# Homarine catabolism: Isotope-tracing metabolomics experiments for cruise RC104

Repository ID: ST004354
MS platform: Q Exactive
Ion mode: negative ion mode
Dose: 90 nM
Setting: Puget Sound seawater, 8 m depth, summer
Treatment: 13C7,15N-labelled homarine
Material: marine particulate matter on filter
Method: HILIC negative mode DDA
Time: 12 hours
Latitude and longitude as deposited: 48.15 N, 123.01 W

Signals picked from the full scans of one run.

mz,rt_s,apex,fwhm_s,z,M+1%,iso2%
109.0030,1267,1.2e4,14,-,-,-
167.0564,1267,1.2e4,10,-,-,-
121.0281,1269,3.3e4,8,-,-,-
61.0014,1269,2.1e4,16,-,-,-
93.0445,1269,2.0e4,22,-,-,-
147.0188,1269,1.6e4,10,-,-,-
180.0405,1269,1.5e4,13,-,-,-
124.0140,1269,1.4e4,6,-,-,-
275.8908,1269,1.4e4,20,-,-,-
207.0882,1269,1.4e4,16,-,-,-
262.4134,1269,1.3e4,17,-,-,-
269.9016,1270,1.3e4,9,-,-,-
211.9125,1272,2.6e4,18,-,-,-
61.9980,1272,2.6e4,19,-,-,-
220.9440,1272,2.2e4,45,-,-,-
93.0165,1272,2.1e4,14,-,-,-
217.0723,1272,1.8e4,31,-,-,-
262.9117,1272,1.8e4,19,-,-,-
218.0679,1272,1.7e4,13,-,-,-
148.0617,1272,1.7e4,16,-,-,-
255.0996,1272,1.4e4,21,-,-,-
131.0431,1272,1.4e4,13,-,-,-
194.0562,1272,1.4e4,18,-,-,-
203.9282,1272,2.1e4,9,-,-,-
200.9530,1272,1.9e4,42,-,-,-
274.9217,1272,1.8e4,64,-,-,-
61.0256,1272,1.8e4,20,-,-,-
227.0573,1272,1.3e4,28,-,-,-
355.8701,1272,1.2e4,8,-,-,-
245.9134,1274,2.2e4,19,-,-,-
152.0341,1274,1.2e4,22,-,-,-
224.9347,1275,1.6e4,9,-,-,-
61.0027,1275,1.2e4,13,-,-,-
100.0027,1276,3.3e4,55,-,-,-
173.9766,1276,2.8e4,62,-,-,-
199.1695,1276,1.6e4,102,-,-,-
180.0405,1276,1.4e4,8,-,-,-
235.1207,1276,1.3e4,25,-,-,-
272.9240,1278,5.0e4,37,1,22,-
156.9073,1278,2.7e4,75,-,-,-
